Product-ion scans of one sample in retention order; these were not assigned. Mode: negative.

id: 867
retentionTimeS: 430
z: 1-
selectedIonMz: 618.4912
mz_array: [126.906, 190.881, 252.753, 300.832]
intensity_array: [100, 66, 42, 59]

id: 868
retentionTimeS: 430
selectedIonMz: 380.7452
mz_array: [126.905]
intensity_array: [100]

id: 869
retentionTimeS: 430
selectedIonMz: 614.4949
mz_array: [126.905, 190.882, 250.755, 298.836, 372.938]
intensity_array: [100, 31, 27, 20, 18]

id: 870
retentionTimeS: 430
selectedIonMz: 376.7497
mz_array: [192.063]
intensity_array: [100]

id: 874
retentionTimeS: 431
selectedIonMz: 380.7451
mz_array: [126.905]
intensity_array: [100]

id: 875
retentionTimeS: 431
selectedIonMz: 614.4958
mz_array: [126.905, 190.883, 248.759]
intensity_array: [100, 25, 19]

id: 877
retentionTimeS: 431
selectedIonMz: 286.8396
mz_array: [126.905, 258.849]
intensity_array: [82, 100]

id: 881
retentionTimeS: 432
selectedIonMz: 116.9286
mz_array: [116.929]
intensity_array: [100]

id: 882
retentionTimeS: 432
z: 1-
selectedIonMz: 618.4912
mz_array: [126.905, 192.881, 250.754, 252.752, 362.756]
intensity_array: [100, 55, 32, 43, 29]

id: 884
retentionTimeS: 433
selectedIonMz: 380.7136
mz_array: [126.905, 253.804, 380.714]
intensity_array: [100, 6, 23]

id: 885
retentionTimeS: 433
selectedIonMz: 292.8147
mz_array: [220.148]
intensity_array: [100]

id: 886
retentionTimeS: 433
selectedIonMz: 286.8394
mz_array: [193.160]
intensity_array: [100]

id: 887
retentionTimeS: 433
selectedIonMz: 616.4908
mz_array: [126.906]
intensity_array: [100]

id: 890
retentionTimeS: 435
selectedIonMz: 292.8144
mz_array: [220.147, 221.152]
intensity_array: [100, 75]

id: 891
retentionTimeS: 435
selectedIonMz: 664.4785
mz_array: [126.905]
intensity_array: [100]

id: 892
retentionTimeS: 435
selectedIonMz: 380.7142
mz_array: [126.905, 170.846, 230.807, 361.219, 380.712]
intensity_array: [100, 7, 5, 5, 18]

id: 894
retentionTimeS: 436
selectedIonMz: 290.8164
mz_array: [126.904]
intensity_array: [100]

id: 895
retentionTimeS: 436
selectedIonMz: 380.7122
mz_array: [126.905, 282.061, 380.716]
intensity_array: [100, 5, 17]

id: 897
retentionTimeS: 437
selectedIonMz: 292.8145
mz_array: [126.905, 236.106]
intensity_array: [100, 40]

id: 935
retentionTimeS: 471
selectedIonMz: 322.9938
mz_array: [126.905]
intensity_array: [100]

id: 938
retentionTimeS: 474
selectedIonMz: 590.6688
mz_array: [126.905]
intensity_array: [100]

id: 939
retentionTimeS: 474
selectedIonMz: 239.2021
mz_array: [221.069, 239.201]
intensity_array: [78, 100]

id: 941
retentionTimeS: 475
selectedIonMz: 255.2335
mz_array: [255.233]
intensity_array: [100]

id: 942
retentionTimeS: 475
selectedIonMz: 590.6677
mz_array: [126.905]
intensity_array: [100]

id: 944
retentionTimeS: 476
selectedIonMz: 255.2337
mz_array: [255.199, 255.234]
intensity_array: [12, 100]

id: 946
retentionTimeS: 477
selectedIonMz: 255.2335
mz_array: [255.233]
intensity_array: [100]

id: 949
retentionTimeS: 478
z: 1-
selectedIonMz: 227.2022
mz_array: [227.202]
intensity_array: [100]

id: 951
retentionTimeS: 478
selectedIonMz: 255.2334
mz_array: [255.234]
intensity_array: [100]

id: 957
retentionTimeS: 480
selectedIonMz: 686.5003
mz_array: [126.905, 286.741, 288.738]
intensity_array: [100, 2, 2]

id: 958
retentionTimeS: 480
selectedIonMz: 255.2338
mz_array: [255.233]
intensity_array: [100]

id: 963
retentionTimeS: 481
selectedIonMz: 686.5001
mz_array: [126.905, 160.842, 284.744, 286.739, 288.735]
intensity_array: [100, 4, 2, 5, 2]

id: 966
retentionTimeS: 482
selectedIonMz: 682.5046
mz_array: [126.905, 160.843, 238.754, 284.741, 286.743]
intensity_array: [100, 2, 4, 3, 3]

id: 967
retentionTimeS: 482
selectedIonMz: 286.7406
mz_array: [225.504, 227.202, 227.548, 228.206]
intensity_array: [2, 100, 2, 8]

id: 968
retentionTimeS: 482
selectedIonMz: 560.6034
mz_array: [126.906, 223.069, 227.200]
intensity_array: [100, 39, 39]

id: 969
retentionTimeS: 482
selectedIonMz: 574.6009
mz_array: [126.905]
intensity_array: [100]

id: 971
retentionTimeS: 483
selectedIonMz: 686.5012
mz_array: [126.905, 284.743, 286.740]
intensity_array: [100, 3, 2]

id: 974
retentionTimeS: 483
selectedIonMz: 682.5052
mz_array: [126.905, 238.758]
intensity_array: [100, 2]

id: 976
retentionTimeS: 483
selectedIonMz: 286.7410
mz_array: [226.527, 227.202, 228.019, 228.206]
intensity_array: [3, 100, 3, 14]

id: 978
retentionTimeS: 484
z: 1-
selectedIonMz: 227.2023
mz_array: [209.190, 227.202]
intensity_array: [5, 100]

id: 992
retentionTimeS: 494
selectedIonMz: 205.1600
mz_array: [189.129, 205.160]
intensity_array: [6, 100]

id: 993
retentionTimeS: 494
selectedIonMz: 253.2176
mz_array: [253.218]
intensity_array: [100]

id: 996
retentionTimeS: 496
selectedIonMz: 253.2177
mz_array: [253.216]
intensity_array: [100]

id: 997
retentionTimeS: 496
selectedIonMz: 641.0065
mz_array: [126.904, 531.072, 567.058, 569.050, 603.033, 604.039, 605.028, 606.031, 607.024, 639.012, 641.003]
intensity_array: [59, 9, 19, 12, 18, 10, 31, 17, 10, 31, 100]

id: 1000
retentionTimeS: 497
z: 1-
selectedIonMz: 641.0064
mz_array: [114.925, 126.905, 531.073, 533.078, 567.035, 567.049, 568.059, 569.055, 571.045, 603.033, 604.037, 605.033, 606.032, 607.029, 639.005, 641.006]
intensity_array: [9, 29, 7, 6, 7, 5, 6, 20, 5, 27, 9, 50, 8, 21, 24, 100]

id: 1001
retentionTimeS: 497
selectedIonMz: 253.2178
mz_array: [253.217]
intensity_array: [100]

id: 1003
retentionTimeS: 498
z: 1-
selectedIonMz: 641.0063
mz_array: [114.926, 126.905, 533.078, 567.039, 569.052, 571.052, 603.034, 604.033, 605.030, 607.033, 639.014, 641.005]
intensity_array: [16, 40, 12, 8, 19, 15, 33, 10, 60, 11, 33, 100]

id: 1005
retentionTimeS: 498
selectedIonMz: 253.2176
mz_array: [253.216]
intensity_array: [100]

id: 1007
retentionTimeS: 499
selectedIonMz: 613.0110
mz_array: [126.906, 503.081, 505.081, 539.056, 541.057, 543.053, 575.034, 577.037, 579.039, 611.019, 613.010]
intensity_array: [48, 28, 23, 26, 33, 13, 17, 54, 34, 19, 100]

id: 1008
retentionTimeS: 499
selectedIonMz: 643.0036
mz_array: [116.921, 126.906, 242.782, 569.059, 571.044, 605.029, 606.030, 607.024, 609.016, 641.005, 643.001]
intensity_array: [17, 36, 12, 28, 12, 23, 20, 27, 15, 35, 100]

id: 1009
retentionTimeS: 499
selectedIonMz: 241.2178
mz_array: [130.924, 241.220]
intensity_array: [45, 100]

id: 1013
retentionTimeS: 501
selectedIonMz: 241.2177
mz_array: [241.217]
intensity_array: [100]

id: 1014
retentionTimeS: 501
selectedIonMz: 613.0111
mz_array: [126.905, 503.081, 539.062, 541.061, 577.031, 578.035, 579.030, 611.011, 613.009]
intensity_array: [31, 15, 16, 46, 64, 35, 28, 15, 100]

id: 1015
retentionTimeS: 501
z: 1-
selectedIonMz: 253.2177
mz_array: [235.209, 253.218]
intensity_array: [13, 100]

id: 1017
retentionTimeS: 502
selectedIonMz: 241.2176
mz_array: [241.218]
intensity_array: [100]

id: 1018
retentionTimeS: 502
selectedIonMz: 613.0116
mz_array: [126.906, 505.083, 539.061, 541.061, 576.038, 577.023, 611.016, 613.003, 613.015]
intensity_array: [100, 19, 36, 33, 22, 21, 22, 60, 49]

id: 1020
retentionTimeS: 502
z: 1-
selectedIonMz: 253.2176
mz_array: [253.218]
intensity_array: [100]

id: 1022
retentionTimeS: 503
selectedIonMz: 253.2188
mz_array: [142.518, 253.218]
intensity_array: [5, 100]

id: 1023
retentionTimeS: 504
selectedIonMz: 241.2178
mz_array: [241.219]
intensity_array: [100]

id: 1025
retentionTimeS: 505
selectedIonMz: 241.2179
mz_array: [241.217]
intensity_array: [100]

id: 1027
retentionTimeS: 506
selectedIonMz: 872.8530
mz_array: [123.844, 126.905]
intensity_array: [2, 100]

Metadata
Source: Asparagopsis taxiformis
Instrument: Bruker timsTOF
Sample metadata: material: gametophyte thalli; sampling year: 2022; time: Fall; month: 10; temp: 26
Data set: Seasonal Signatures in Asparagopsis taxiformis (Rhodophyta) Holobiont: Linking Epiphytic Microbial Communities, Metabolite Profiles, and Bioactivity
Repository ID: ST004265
